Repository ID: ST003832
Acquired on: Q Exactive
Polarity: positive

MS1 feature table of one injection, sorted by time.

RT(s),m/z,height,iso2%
567,408.093,1.9e5,-
567,218.066,1.8e5,-
567,420.106,1.7e5,-
567,413.037,1.7e5,-
567,399.033,1.6e5,-
567,272.043,1.6e5,-
567,588.086,1.5e5,-
567,291.082,1.5e5,-
567,411.105,1.3e5,-
567,276.071,1.3e5,-
567,143.056,1.3e5,-
567,74.060,1.2e5,-
567,172.116,1.1e5,-
567,143.045,1.1e5,-
567,245.065,1.1e5,-
567,296.097,1.1e5,-
567,379.101,1.0e5,-
567,256.263,9.8e4,-
568,380.099,4.1e5,-
568,293.097,3.3e5,-
568,385.054,2.7e5,-
568,125.076,2.7e5,-
568,431.059,2.3e5,-
568,133.069,2.1e5,-
568,278.087,2.0e5,-
568,240.048,1.7e5,-
568,217.082,1.5e5,-
568,156.029,1.5e5,-
568,738.133,1.4e5,-
568,412.089,1.4e5,-
568,277.102,1.3e5,-
568,259.092,1.2e5,-
568,293.084,1.1e5,-
568,266.123,1.1e5,-
568,214.032,1.0e5,-
568,456.061,9.8e4,-
568,245.076,9.3e4,-
569,181.083,4.7e5,-
569,333.086,4.7e5,-
569,172.072,4.6e5,-
569,368.099,3.0e5,-
569,426.104,3.0e5,-
569,284.028,2.9e5,-
569,567.053,2.7e5,-
569,364.055,2.6e5,-
569,742.092,2.6e5,-
569,461.016,2.4e5,-
569,339.103,2.2e5,-
569,230.027,1.9e5,-
569,408.106,1.7e5,-
569,142.022,1.6e5,-
569,559.057,1.6e5,-
569,146.045,1.5e5,-
569,263.087,1.5e5,-
569,97.028,1.5e5,-
569,438.104,1.4e5,-
569,89.034,1.2e5,-
569,361.171,1.1e5,-
569,366.083,1.0e5,-
569,255.058,1.0e5,-
569,304.113,1.0e5,-
569,189.051,8.9e4,-
569,130.022,8.5e4,-
571,298.096,4.6e5,-
571,311.094,4.2e5,-
571,252.071,3.8e5,-
571,206.066,3.8e5,-
571,134.045,3.6e5,-
571,146.981,2.0e5,-
571,294.081,2.0e5,-
571,398.016,1.9e5,-
571,117.066,1.7e5,-
571,306.081,1.5e5,-
571,178.071,1.5e5,-
571,333.176,1.3e5,-
571,144.029,1.2e5,-
571,442.099,1.2e5,-
571,282.081,1.2e5,-
571,330.048,1.0e5,-
571,364.103,1.0e5,-
571,231.061,9.1e4,-
572,250.092,4.3e5,-
572,290.067,3.3e5,-
572,465.102,2.7e5,-
572,198.053,2.4e5,-
572,92.046,2.2e5,-
572,427.099,2.0e5,-
572,160.060,1.8e5,-
572,219.061,1.7e5,-
572,210.097,1.6e5,-
572,583.162,1.6e5,-
572,96.044,1.1e5,-
574,507.114,3.4e5,-
574,267.097,3.3e5,-
574,281.061,3.2e5,-
574,425.044,2.3e5,-
574,228.196,1.6e5,-
574,327.007,1.4e5,-
574,276.195,8.6e4,-
574,189.087,8.6e4,-
575,85.028,3.1e5,-
575,148.049,2.4e5,-
575,175.071,2.1e5,-
575,172.133,1.0e5,-
577,172.060,2.6e5,-
577,80.973,1.8e5,-
577,81.045,1.1e5,-
578,86.096,4.8e5,-
578,153.071,1.6e5,-
578,71.072,1.5e5,-
578,75.031,1.5e5,-
580,353.095,2.5e5,-
581,184.095,4.8e5,-
581,183.810,4.6e5,-
581,176.103,3.3e5,-
581,116.071,2.9e5,-
581,551.158,2.7e5,-
581,353.108,2.5e5,-
581,244.165,2.1e5,-
583,297.588,2.4e5,-
584,184.336,4.7e5,-
584,148.051,2.9e5,-
584,249.108,2.6e5,-
584,396.093,2.0e5,-
584,733.269,2.0e5,-
584,167.070,1.9e5,-
586,572.186,3.8e5,-
587,189.196,3.4e5,-
587,469.658,3.0e5,-
587,166.062,2.7e5,-
587,264.047,2.2e5,-
587,317.082,1.9e5,-
587,159.076,1.9e5,-
587,91.783,1.3e5,-
589,207.059,2.7e5,-
589,166.026,2.6e5,-
589,130.090,2.6e5,-
589,146.165,1.6e5,-
589,378.624,1.3e5,-
589,105.110,1.0e5,-
590,136.061,3.3e5,-
591,90.091,1.1e5,-
591,90.055,9.3e4,-
593,336.139,1.8e5,-
593,129.066,1.6e5,-
593,184.120,1.4e5,-
593,307.063,1.4e5,-
593,130.159,9.6e4,-
594,187.126,2.0e5,-
594,173.201,1.6e5,-
594,136.064,1.4e5,-
594,160.060,8.1e4,-
596,116.034,2.7e5,-
596,263.049,2.2e5,-
596,74.023,1.6e5,-
596,251.185,1.1e5,-
596,120.102,6.2e4,-
596,393.290,5.7e4,-
596,184.387,5.2e4,-
596,89.034,4.7e4,-
596,113.071,4.6e4,-
597,414.104,4.4e5,-
597,560.078,1.1e5,-
597,561.134,1.1e5,-
597,81.045,1.0e5,-
597,234.097,1.0e5,-
597,157.061,9.9e4,-
597,279.159,9.4e4,-
597,441.162,8.6e4,-
597,158.081,7.7e4,-
597,125.038,6.0e4,-
597,132.077,5.6e4,-
599,158.154,1.7e5,-
599,280.102,1.4e5,-
599,302.063,8.2e4,-
599,118.079,7.4e4,-
600,364.072,1.5e5,-
600,364.148,1.5e5,-
600,386.054,1.2e5,-
600,400.050,1.1e5,-
600,92.046,1.1e5,-
600,339.103,8.7e4,-
600,362.071,7.7e4,-
600,213.159,7.4e4,-
600,140.011,7.0e4,-
600,266.106,5.7e4,-
600,380.099,5.4e4,-
600,612.104,5.1e4,-
600,184.116,4.4e4,-
602,195.003,2.3e5,-
602,230.140,1.6e5,-
602,413.108,1.3e5,-
602,473.189,1.2e5,-
602,356.086,1.1e5,-
602,355.137,1.1e5,-
602,284.032,1.0e5,-
602,180.080,9.3e4,-
602,99.055,5.8e4,-
602,291.129,5.7e4,-
602,178.159,5.2e4,-
602,463.088,5.1e4,-
602,126.066,5.0e4,-
602,538.164,4.7e4,-
603,301.052,1.1e5,-
603,416.053,5.9e4,-
605,489.114,2.2e5,-
605,166.078,1.4e5,-
605,271.103,1.3e5,-
605,328.125,5.8e4,-
605,320.073,5.7e4,-
605,189.051,5.0e4,-
605,217.106,4.3e4,-
605,193.143,4.2e4,-
606,263.054,2.6e5,-
606,310.113,1.0e5,-
606,350.088,1.0e5,-
606,912.163,6.0e4,-
606,129.077,6.0e4,-
606,114.055,5.8e4,-
606,141.066,5.7e4,-
606,112.039,5.0e4,-
606,143.082,5.0e4,-
606,228.232,4.2e4,-
606,70.065,4.0e4,-
608,120.066,4.0e5,-
608,611.101,2.7e5,-
608,633.084,1.0e5,-
608,344.052,5.4e4,-
608,170.117,4.8e4,-
608,896.859,4.3e4,-
608,309.226,4.2e4,-
609,450.018,3.1e5,-
609,391.097,1.1e5,-
609,491.032,9.2e4,-
609,136.112,8.6e4,-
609,419.060,6.0e4,-
609,167.069,6.0e4,-
609,237.196,5.7e4,-
609,459.114,5.6e4,-
609,465.993,5.3e4,-
609,273.119,5.1e4,-
609,123.100,4.8e4,-
609,248.170,4.8e4,-
609,97.028,4.2e4,-
611,460.110,1.7e5,-
611,166.065,1.1e5,-
611,202.180,7.0e4,-
611,72.044,6.2e4,-
611,461.358,6.0e4,-
611,207.124,5.0e4,-
611,149.081,4.8e4,-
611,400.243,4.1e4,-
612,148.067,1.5e5,-
612,302.086,1.4e5,-
612,813.135,1.3e5,-
612,773.150,7.5e4,-
612,128.143,7.5e4,-
612,101.060,6.8e4,-
612,325.043,5.0e4,-
612,127.050,4.7e4,-
614,184.137,4.0e5,-
614,184.005,3.6e5,-
614,755.140,2.3e5,-
614,306.074,1.6e5,-
614,224.128,1.3e5,-
614,315.058,9.7e4,-
614,129.102,9.4e4,-
614,130.011,7.7e4,-
614,320.097,5.9e4,-
614,152.047,5.9e4,-
614,441.102,5.4e4,-
614,721.505,5.1e4,-
614,159.186,4.8e4,-
615,405.009,2.7e5,-
615,130.045,1.4e5,-
615,247.092,7.8e4,-
615,130.089,6.6e4,-
617,134.045,4.2e5,-
617,791.153,2.9e5,-
617,168.065,2.0e5,-
617,165.114,1.3e5,-
617,287.087,1.2e5,-
617,205.045,1.0e5,-
617,572.067,5.8e4,-
617,113.071,5.2e4,-
617,320.060,4.9e4,-
617,416.092,4.6e4,-
617,480.073,4.3e4,-
617,118.050,4.1e4,-
617,70.007,4.0e4,-
618,422.035,3.6e5,-
618,114.091,3.4e5,-
618,144.066,3.3e5,-
618,652.052,2.7e5,-
618,615.153,2.5e5,-
618,338.119,1.6e5,-
618,324.058,1.5e5,-
618,126.055,1.0e5,-
618,139.058,7.8e4,-
618,184.101,7.6e4,-
618,96.044,6.7e4,-
618,184.339,6.7e4,-
618,132.102,6.3e4,-
618,394.078,6.1e4,-
618,840.093,4.8e4,-
618,153.066,4.4e4,-
620,323.108,2.7e5,-
620,235.056,1.4e5,-
620,422.109,4.7e4,-
620,368.111,4.5e4,-
621,141.041,3.7e5,-
621,260.053,1.4e5,-
621,324.092,1.2e5,-
621,360.113,1.1e5,-
621,226.180,1.1e5,-
621,646.043,1.1e5,-
621,236.076,6.5e4,-
621,319.077,5.8e4,-
621,436.067,5.3e4,-
621,175.090,5.0e4,-
621,259.092,5.0e4,-
621,668.026,4.7e4,-
621,156.029,4.7e4,-
621,139.050,4.6e4,-
621,397.125,4.3e4,-
621,451.050,4.0e4,-
623,224.076,3.9e5,-
623,757.087,1.9e5,-
623,424.089,1.7e5,-
623,272.087,1.5e5,-
623,856.124,1.3e5,-
623,194.118,1.3e5,-
623,86.096,1.1e5,-
623,441.116,8.3e4,-
623,426.991,6.7e4,-
623,215.066,4.5e4,-
623,400.147,4.3e4,-
623,248.048,4.2e4,-
624,275.087,4.7e5,-
624,340.027,4.3e5,-
624,174.040,2.7e5,-
624,248.042,2.5e5,-
624,356.058,9.9e4,-
624,250.044,7.2e4,-
624,209.077,7.1e4,-
624,213.048,6.2e4,-
624,325.075,6.0e4,-
624,233.065,5.2e4,-
624,262.151,5.1e4,-
624,421.335,5.0e4,-
624,147.055,4.1e4,-
625,233.027,3.8e5,-
625,277.139,2.8e5,-
625,271.027,2.6e5,-
625,208.044,1.8e5,-
625,365.068,1.4e5,-
625,292.113,1.2e5,-
625,309.094,1.1e5,-
625,148.066,8.4e4,-
625,130.045,8.3e4,-
625,412.089,6.5e4,-
625,418.138,6.4e4,-
625,253.067,5.9e4,-
625,433.039,5.3e4,-
625,461.113,5.2e4,-
625,170.118,3.9e4,-
627,248.076,1.9e5,-
627,428.083,1.4e5,-
627,218.077,1.2e5,-
627,260.076,9.9e4,-
627,423.092,6.5e4,-
627,417.044,6.2e4,-
627,224.018,6.1e4,-
627,447.054,6.0e4,-
627,347.167,5.8e4,-
627,409.045,4.3e4,-
627,401.060,4.3e4,-
627,237.072,4.1e4,-
627,142.027,4.0e4,-
628,235.092,3.6e5,-
628,255.008,2.1e5,-
628,206.066,2.0e5,-
628,344.052,1.8e5,-
628,233.077,1.8e5,-
628,148.067,1.1e5,-
628,130.056,7.9e4,-
628,287.001,7.4e4,-
628,256.030,6.2e4,-
628,472.129,5.3e4,-
628,137.046,4.9e4,-
630,442.099,2.3e5,-
630,232.093,1.1e5,-
630,268.103,9.7e4,-
630,148.054,8.1e4,-
630,150.128,6.8e4,-
630,112.039,5.3e4,-
630,245.077,4.5e4,-
630,185.092,4.2e4,-
630,148.068,4.1e4,-
630,730.236,4.1e4,-
